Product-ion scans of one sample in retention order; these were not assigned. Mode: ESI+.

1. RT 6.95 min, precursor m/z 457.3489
productMz = np.array([457.3473, 327.2461, 455.3614, 211.2078, 207.1737, 229.1763, 229.2142, 455.3289, 211.1861, 441.3311, 123.1189, 129.0519, 147.1230, 455.2308, 273.2240, 260.1797, 419.2937, 289.2592, 137.1259, 178.1368, 286.1800, 434.2056, 111.0830, 147.0675, 161.1422, 294.2155, 255.1999, 175.1034])
I = np.array([100.0, 4.2, 3.8, 3.3, 3.1, 2.9, 2.9, 2.8, 2.3, 2.3, 2.0, 2.0, 2.0, 2.0, 2.0, 1.9, 1.9, 1.9, 1.9, 1.8, 1.8, 1.8, 1.8, 1.7, 1.7, 1.7, 1.7, 1.6])

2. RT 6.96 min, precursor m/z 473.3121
productMz = np.array([471.3216, 271.0802, 187.0254, 327.2628, 471.2604, 299.1457, 215.0213, 252.1611, 102.9316, 329.1606, 277.0880, 453.3407, 255.1802, 157.0980, 207.1387, 273.2048, 321.2056, 265.2244, 437.3747, 441.3047, 175.0919, 279.2173, 237.1828, 281.2336, 243.1521, 309.2203, 397.3026, 93.0717])
I = np.array([100.0, 61.9, 36.1, 25.0, 19.2, 19.0, 15.8, 15.6, 15.0, 14.8, 14.6, 14.6, 14.2, 14.0, 12.4, 12.4, 12.2, 12.0, 11.8, 11.8, 11.6, 11.6, 11.2, 10.6, 10.4, 10.4, 10.4, 10.2])

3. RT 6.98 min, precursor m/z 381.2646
productMz = np.array([381.2601, 251.0508, 227.1071, 229.1606, 195.1365, 304.1822, 365.2876, 171.1365, 211.1656, 307.1843, 137.1033, 379.2527, 213.0408, 341.1763, 86.1108, 225.0948, 229.1049, 237.1903, 367.2446, 227.0788, 185.1235, 363.3083, 339.2054, 163.1220, 319.2735, 171.0412, 160.1230, 363.2222])
I = np.array([100.0, 10.8, 10.3, 6.8, 6.7, 6.4, 5.9, 5.5, 5.4, 5.3, 5.2, 5.2, 4.9, 4.9, 4.8, 4.8, 4.7, 4.5, 4.4, 3.8, 3.6, 3.6, 3.6, 3.3, 3.1, 3.0, 2.8, 2.4])

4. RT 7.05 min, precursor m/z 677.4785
productMz = np.array([365.1322, 677.4755, 337.1031, 366.1344, 338.1119, 365.0392, 675.4179, 338.0705])
I = np.array([100.0, 70.4, 52.8, 19.1, 8.2, 7.0, 6.3, 3.2])

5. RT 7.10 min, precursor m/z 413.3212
productMz = np.array([413.3200, 411.3622, 411.3006, 411.2589, 392.8001, 135.1034, 225.1636, 187.1388, 175.1138, 397.3006, 393.3381, 123.0910, 171.1030, 373.0320, 191.1815, 255.2201, 107.0836, 157.0945, 285.2093, 409.3765, 164.1198, 201.0974, 396.2994, 149.0813, 411.1612, 273.1884, 161.0893, 188.1488])
I = np.array([100.0, 17.4, 12.1, 3.9, 3.6, 3.5, 3.5, 3.4, 3.4, 3.3, 3.3, 3.2, 3.2, 3.0, 3.0, 2.8, 2.7, 2.5, 2.5, 2.4, 2.3, 2.3, 2.3, 2.3, 2.2, 2.2, 2.1, 2.0])

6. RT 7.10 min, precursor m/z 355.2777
productMz = np.array([355.2776, 195.0963, 353.2712, 353.2335, 331.2867, 83.0486, 227.1126, 338.3333, 133.0964, 121.1007, 75.0257, 198.0645, 113.0776, 211.0499, 94.9991, 147.0596, 185.0706, 167.1010, 158.1042, 151.0757, 174.0849, 349.3223, 167.1372, 131.0938, 181.1948, 335.1968, 332.2866, 182.1209])
I = np.array([100.0, 13.8, 7.8, 6.8, 6.4, 6.0, 6.0, 5.4, 5.3, 4.9, 4.6, 4.5, 4.4, 4.2, 3.9, 3.9, 3.9, 3.8, 3.6, 3.5, 3.5, 3.5, 3.4, 3.1, 3.1, 2.9, 2.7, 2.5])

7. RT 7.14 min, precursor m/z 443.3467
productMz = np.array([443.3438, 441.3140, 267.1783, 219.1414, 233.0806, 427.3691, 425.3019, 260.1816, 425.3435, 441.2717, 173.1290, 401.3845, 423.3342, 105.0424, 383.3741, 407.3300, 248.1796, 428.3472, 179.0517, 193.1733, 229.1584, 257.1875, 311.1840, 172.1300, 201.0704, 328.3182, 287.1924, 427.3207])
I = np.array([100.0, 8.0, 5.7, 5.2, 5.1, 5.1, 4.9, 4.4, 4.3, 4.1, 4.0, 3.9, 3.8, 3.6, 3.6, 3.6, 3.5, 3.5, 3.5, 3.3, 3.2, 3.2, 3.1, 3.1, 3.1, 3.1, 3.0, 3.0])

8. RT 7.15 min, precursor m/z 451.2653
productMz = np.array([435.3681, 451.2679, 449.3773, 239.1507, 449.3016, 195.0871, 97.0658, 413.2207, 410.2732, 277.1801, 431.3560, 434.3865, 137.1132, 205.1656, 205.1905, 449.2389, 435.2144, 241.9975, 140.1031, 145.1219, 365.2788, 221.2272, 120.0823, 175.1021, 95.0378, 286.9868, 449.1716, 235.1615])
I = np.array([100.0, 81.8, 36.4, 34.3, 30.2, 24.9, 22.3, 20.2, 19.7, 19.4, 19.1, 18.2, 17.3, 17.0, 17.0, 17.0, 16.4, 16.1, 15.5, 15.5, 15.5, 15.2, 15.0, 14.1, 13.8, 13.2, 13.2, 12.9])

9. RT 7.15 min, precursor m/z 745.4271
productMz = np.array([745.4233, 541.2928, 605.2764, 523.2960, 523.2637, 524.2765, 542.2771, 519.1866, 366.1430, 542.3092, 445.2003, 365.1534, 394.2261, 445.2206, 438.2180, 452.2414, 391.1496, 133.0896, 495.3562, 403.2571, 523.1717, 527.2417, 659.3521, 451.2299, 451.1922, 490.3017, 535.3077, 541.1606])
I = np.array([100.0, 8.0, 5.5, 4.6, 3.5, 3.3, 3.1, 2.3, 2.2, 2.2, 2.1, 1.9, 1.9, 1.8, 1.8, 1.8, 1.7, 1.7, 1.7, 1.7, 1.7, 1.7, 1.6, 1.6, 1.5, 1.5, 1.4, 1.4])

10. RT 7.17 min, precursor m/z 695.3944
productMz = np.array([695.3960, 693.3851, 415.2224, 337.1170, 693.3220, 337.0797, 365.1490, 549.3402, 678.4763, 381.2624, 261.0925, 227.0764, 693.4714, 383.3232, 369.2899, 495.2972, 172.1255, 177.1141, 310.1287, 265.1382, 663.1648, 217.1472, 227.1302, 337.0460, 405.3001, 307.1461, 383.2822, 183.1091])
I = np.array([100.0, 11.2, 8.3, 7.9, 5.9, 5.6, 5.3, 5.0, 4.9, 4.7, 4.6, 4.2, 4.2, 4.2, 4.0, 3.8, 3.7, 3.6, 3.6, 3.5, 3.5, 3.4, 3.4, 3.3, 3.3, 3.3, 3.3, 3.2])

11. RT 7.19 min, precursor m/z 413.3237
productMz = np.array([413.3192, 411.3597, 175.1179, 253.1615, 123.1237, 141.0558, 231.2190, 109.1081, 252.1880, 239.2003, 179.1807, 271.1917, 112.0463, 215.1023, 249.0927, 255.2122, 299.2560, 301.2904, 97.1051, 215.1280, 353.2601, 147.1166, 253.1912, 163.1503, 139.1142, 282.9395, 277.1563, 373.2685])
I = np.array([100.0, 14.9, 3.8, 2.9, 2.8, 2.7, 2.7, 2.2, 2.1, 2.1, 2.1, 2.1, 2.0, 2.0, 2.0, 2.0, 2.0, 2.0, 1.9, 1.9, 1.9, 1.8, 1.8, 1.7, 1.6, 1.6, 1.5, 1.5])

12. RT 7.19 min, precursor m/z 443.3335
productMz = np.array([443.3308, 441.3258, 213.1690, 425.3269, 426.3619, 171.1212, 191.1030, 233.0804, 159.1236, 423.3329, 426.3117, 285.1817, 155.0857, 267.1836, 173.0983, 240.1859, 227.1821, 243.1794, 398.3449, 155.1067, 339.3113, 95.0868, 333.0845, 342.7235, 324.2428, 109.0985, 121.0948, 175.0392])
I = np.array([100.0, 18.0, 17.5, 13.7, 11.6, 10.4, 10.4, 10.3, 9.8, 9.5, 9.4, 9.2, 9.0, 9.0, 8.7, 8.5, 8.0, 7.8, 7.7, 7.5, 7.5, 7.4, 7.4, 7.4, 7.3, 7.2, 7.2, 7.2])

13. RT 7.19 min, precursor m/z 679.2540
productMz = np.array([365.1320, 337.1008, 677.4722, 338.0951, 366.1520, 366.0928, 677.3934, 251.1861, 251.0380, 118.0839, 121.0576, 337.0522, 484.3048, 660.4694, 259.2059, 365.0248, 209.0954, 467.3017, 581.3123, 412.3776, 215.1253, 367.1246, 354.2816, 365.2431, 277.1792, 283.2946, 145.0712, 537.3752])
I = np.array([100.0, 61.5, 24.0, 15.6, 14.2, 7.6, 7.5, 7.0, 6.9, 6.3, 6.1, 5.9, 5.9, 5.8, 5.6, 5.4, 5.2, 5.0, 5.0, 4.9, 4.8, 4.8, 4.7, 4.7, 4.6, 4.6, 4.6, 4.6])

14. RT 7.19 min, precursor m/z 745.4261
productMz = np.array([745.4211, 541.2991, 365.1425, 523.2881, 367.1495, 369.2932, 341.2805, 174.1103, 395.3586, 401.2108, 317.1951, 743.4923, 542.2706, 419.3002, 447.3388, 273.1479, 268.0271, 352.1875, 241.0894, 369.2419, 403.2535, 701.3167, 133.0892, 177.1073, 365.0182, 289.1709, 741.5471, 223.1307])
I = np.array([100.0, 17.1, 12.9, 12.6, 11.5, 8.1, 7.7, 7.6, 7.6, 7.0, 6.9, 6.8, 6.7, 6.5, 6.4, 6.3, 6.2, 6.1, 6.0, 5.9, 5.9, 5.9, 5.8, 5.7, 5.6, 5.5, 5.5, 5.4])

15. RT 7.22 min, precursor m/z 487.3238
productMz = np.array([341.2706, 485.3345, 93.0629, 467.3521, 357.1725, 129.0410, 329.1421, 246.1233, 342.2704, 263.2104, 173.0239, 227.1177, 484.3457, 111.0417, 191.1849, 316.1913, 253.1457, 297.2315, 341.1783, 180.1132, 211.1087, 449.2883, 382.2975, 273.1984, 173.0725, 247.1372, 267.9290, 314.2719])
I = np.array([100.0, 79.4, 38.9, 31.7, 28.3, 26.7, 24.4, 24.0, 24.0, 23.3, 22.5, 22.1, 21.4, 21.0, 21.0, 21.0, 20.6, 20.6, 20.6, 20.2, 20.2, 19.5, 19.1, 18.7, 18.3, 17.6, 17.6, 17.6])

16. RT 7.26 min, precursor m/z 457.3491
productMz = np.array([457.3506, 455.3456, 437.3381, 439.3470, 396.3414, 421.3418, 191.1892, 163.1519, 407.2933, 201.1102, 439.3143, 346.0826, 231.1348, 233.1404, 423.3540, 441.4384, 234.0809, 271.0711, 232.1522, 113.0793, 274.1613, 304.2029, 322.2447, 109.1006, 251.1610, 455.4052, 211.1558, 185.1310])
I = np.array([100.0, 28.8, 13.0, 9.0, 8.0, 7.9, 7.4, 5.8, 5.4, 5.1, 5.1, 5.0, 4.7, 4.4, 4.4, 4.4, 4.3, 4.3, 4.2, 4.2, 4.2, 4.0, 3.9, 3.8, 3.8, 3.8, 3.8, 3.7])

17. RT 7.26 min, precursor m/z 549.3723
productMz = np.array([549.3768, 337.1124, 547.3502, 547.3896, 533.3968, 382.1733, 337.0551, 337.0292, 546.3954, 233.0774, 235.0879, 530.3972, 275.0627, 277.2114, 435.1789, 207.1699, 85.1091, 261.1635, 338.0962, 310.2405, 301.0555, 455.3187, 243.1231, 511.3235, 533.2975, 509.2453, 329.2050, 153.0654])
I = np.array([100.0, 20.3, 17.1, 16.3, 8.1, 7.6, 7.2, 5.9, 5.9, 5.4, 5.4, 5.3, 4.5, 4.5, 4.5, 4.2, 4.1, 4.1, 4.0, 3.9, 3.7, 3.7, 3.5, 3.5, 3.5, 3.4, 3.2, 3.0])

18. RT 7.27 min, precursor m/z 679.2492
productMz = np.array([365.1356, 337.0974, 677.4856, 677.4409, 514.4117, 338.1028, 366.1398, 365.0695, 677.3544, 366.0797, 515.4286, 515.3998, 660.3877, 337.0224, 391.2493, 279.2118, 677.2228, 663.5104, 367.2439, 561.4199, 338.0656, 437.0480, 365.2091, 553.2646, 151.1042, 176.0892, 339.1982, 352.2755])
I = np.array([100.0, 57.5, 25.3, 18.1, 16.3, 15.6, 15.3, 10.5, 7.3, 6.9, 5.9, 5.8, 5.8, 5.8, 5.4, 5.3, 4.9, 4.9, 4.7, 4.5, 4.3, 4.3, 4.2, 4.0, 3.9, 3.9, 3.9, 3.9])

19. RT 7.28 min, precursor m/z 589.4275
productMz = np.array([589.4271, 411.3625, 411.3055, 412.3723, 587.3773, 429.3741, 413.3692, 333.2739, 393.3264, 225.0127, 337.1220, 367.3282, 587.4246, 188.1357, 283.2340, 359.1078, 431.3863, 587.2255, 202.1716, 267.1954, 430.3765, 586.3762, 309.2040, 233.1333, 275.0392, 277.1919, 361.1710, 541.3954])
I = np.array([100.0, 11.8, 2.1, 1.5, 1.4, 1.3, 1.1, 0.7, 0.7, 0.7, 0.7, 0.7, 0.7, 0.7, 0.7, 0.7, 0.7, 0.7, 0.6, 0.6, 0.6, 0.6, 0.6, 0.6, 0.6, 0.6, 0.6, 0.5])

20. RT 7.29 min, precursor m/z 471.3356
productMz = np.array([298.2691, 191.1786, 97.0677, 192.1737, 169.0930, 161.1338, 454.3927, 299.2775, 203.1723, 468.3656, 287.0714, 157.0651, 208.1325, 469.2681, 453.3255, 287.9813, 337.2026, 286.9533, 95.0850, 231.2070, 327.2682, 280.2603, 342.2687, 293.2896, 383.3242, 160.9926, 161.0855, 259.1713])
I = np.array([100.0, 21.9, 19.4, 18.0, 17.7, 17.0, 15.4, 14.0, 13.8, 13.8, 13.6, 13.3, 11.4, 11.4, 11.2, 10.8, 10.8, 10.3, 10.1, 10.1, 10.1, 10.0, 10.0, 9.4, 9.4, 9.3, 9.3, 9.3])

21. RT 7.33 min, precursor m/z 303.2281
productMz = np.array([185.0986, 291.1592, 215.1849])
I = np.array([100.0, 52.8, 38.2])

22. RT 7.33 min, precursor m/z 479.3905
productMz = np.array([461.3680, 443.3490, 479.3868, 221.1198, 477.2806, 477.3646, 462.3849, 462.3454, 301.2602, 461.1941, 225.1357, 229.1202, 306.1988, 325.2756, 445.3550, 307.2004, 327.2218, 175.1160, 283.1523, 255.1761, 89.0571, 285.1863, 257.0586, 271.2252, 343.3102, 397.2548, 231.1628, 293.1959])
I = np.array([100.0, 82.3, 70.2, 34.0, 32.9, 27.9, 25.4, 23.8, 20.7, 20.4, 20.2, 19.6, 19.3, 18.5, 18.5, 17.7, 17.4, 17.1, 16.8, 16.0, 15.7, 15.7, 15.5, 15.5, 15.2, 15.2, 14.4, 14.4])

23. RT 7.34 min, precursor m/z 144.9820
productMz = np.array([121.9697, 144.9785, 128.0745, 102.0585])
I = np.array([100.0, 81.4, 22.0, 13.9])

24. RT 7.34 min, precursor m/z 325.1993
productMz = np.array([219.1186, 307.2960, 287.1129, 129.0408, 237.2271, 183.1701, 168.1376, 182.1297, 164.1451, 186.1535, 308.2742, 257.1722, 125.1002, 183.0992, 323.2696, 193.1416, 290.2680, 241.1998, 177.9931, 233.2303, 195.1764, 238.2170, 323.2108, 303.2623, 199.1072, 323.1854])
I = np.array([100.0, 94.4, 88.8, 83.1, 78.6, 75.3, 69.7, 67.4, 66.3, 62.9, 59.5, 58.5, 56.2, 56.2, 53.9, 49.4, 49.4, 45.0, 42.7, 42.7, 41.6, 39.3, 38.2, 37.1, 24.7, 12.4])

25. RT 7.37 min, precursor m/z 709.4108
productMz = np.array([709.4083, 365.1353, 707.4855, 707.4516, 366.1374, 563.3414, 369.2994, 369.1483, 584.2509, 337.1080, 412.1938, 691.4232, 706.4829, 337.2167, 135.1204, 208.0982, 706.4279, 409.2701, 509.3008, 365.0470, 582.3911, 307.2012, 396.9881, 383.1646, 285.6854, 495.3038, 240.0320, 243.1150])
I = np.array([100.0, 18.7, 7.1, 5.7, 5.3, 3.6, 3.1, 2.3, 2.1, 2.0, 2.0, 1.9, 1.8, 1.8, 1.8, 1.8, 1.7, 1.7, 1.6, 1.6, 1.6, 1.5, 1.5, 1.5, 1.5, 1.5, 1.5, 1.5])

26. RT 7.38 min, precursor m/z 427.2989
productMz = np.array([427.3029, 109.1036, 425.3216, 381.3405, 299.2639, 425.2118, 409.2064, 245.1689, 230.1622, 351.2964, 121.1029, 145.1059, 156.0935, 269.1806, 191.1075, 199.1113, 425.2885, 409.3355, 411.3150, 382.3209, 185.1230, 340.2793, 189.0953, 203.1701, 265.1739, 381.2955, 93.0697, 137.1263])
I = np.array([100.0, 15.2, 12.3, 12.0, 11.2, 11.2, 10.2, 10.0, 9.9, 8.9, 8.4, 8.4, 8.4, 8.4, 8.0, 8.0, 8.0, 7.8, 7.8, 7.4, 7.3, 7.3, 7.1, 7.1, 7.0, 7.0, 6.5, 6.5])

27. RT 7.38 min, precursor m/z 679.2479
productMz = np.array([365.1333, 337.1026, 366.1412, 338.1023, 677.2653, 161.1322, 513.4341, 365.0772, 184.0512, 677.1943, 367.1136, 367.1521, 215.1314, 244.1065, 126.0914, 184.0697, 366.0719, 336.9989, 677.4808, 535.3338, 351.2614, 365.0332, 257.1511, 207.1057, 261.2229, 576.3070, 173.1158, 676.4897])
I = np.array([100.0, 68.8, 22.9, 14.1, 14.0, 8.3, 7.8, 6.8, 5.9, 5.7, 5.5, 5.5, 5.3, 5.3, 5.3, 5.2, 5.1, 5.0, 5.0, 4.9, 4.8, 4.5, 4.3, 4.2, 4.1, 4.1, 4.0, 4.0])

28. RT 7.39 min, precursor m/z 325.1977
productMz = np.array([265.2535, 307.2987, 309.2672, 137.1131, 238.1029, 191.1763, 207.1110, 264.1704, 138.1299, 227.1990, 236.0364, 97.0899, 323.1671, 109.1015, 269.1320, 323.2429, 269.2282, 281.2399])
I = np.array([100.0, 73.9, 60.3, 50.0, 47.2, 46.6, 44.5, 43.2, 37.7, 36.3, 34.9, 34.2, 30.8, 28.8, 26.7, 25.3, 21.9, 9.6])

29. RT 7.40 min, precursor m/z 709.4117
productMz = np.array([709.4113, 365.1375, 707.4963, 366.1129, 366.1383, 337.1029, 707.3920, 148.0966, 321.1421, 336.2913, 384.3824, 252.0560, 367.1379, 583.2748, 707.3282, 241.0934, 419.2020, 269.2019, 319.2140, 187.0910, 377.3190, 407.3118, 208.1200, 369.2901, 517.2570, 611.4392, 397.1812, 409.3098])
I = np.array([100.0, 30.6, 13.3, 10.0, 9.6, 7.3, 5.3, 4.6, 4.6, 4.3, 4.0, 3.9, 3.7, 3.7, 3.6, 3.5, 3.2, 3.0, 3.0, 2.9, 2.9, 2.9, 2.8, 2.8, 2.8, 2.8, 2.7, 2.7])

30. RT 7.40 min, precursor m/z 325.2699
productMz = np.array([325.2683, 265.2503, 237.2297, 307.1885, 163.0991, 307.2418, 275.1495, 133.1030, 221.1887, 183.0993, 269.1358, 290.2650, 234.2240, 276.8568, 299.2750, 312.3127, 322.2643, 313.8165, 98.9392])
I = np.array([100.0, 8.8, 6.5, 6.0, 5.9, 5.9, 5.7, 5.0, 5.0, 4.7, 4.7, 4.6, 4.2, 3.7, 3.4, 2.6, 2.4, 1.7, 1.4])

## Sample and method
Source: Homo sapiens
Mass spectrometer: maXis
Extract: 80% methanol
Material: skin swab
Method: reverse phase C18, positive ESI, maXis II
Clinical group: deceased
Treatment: decomposition of donor body outdoors
Project: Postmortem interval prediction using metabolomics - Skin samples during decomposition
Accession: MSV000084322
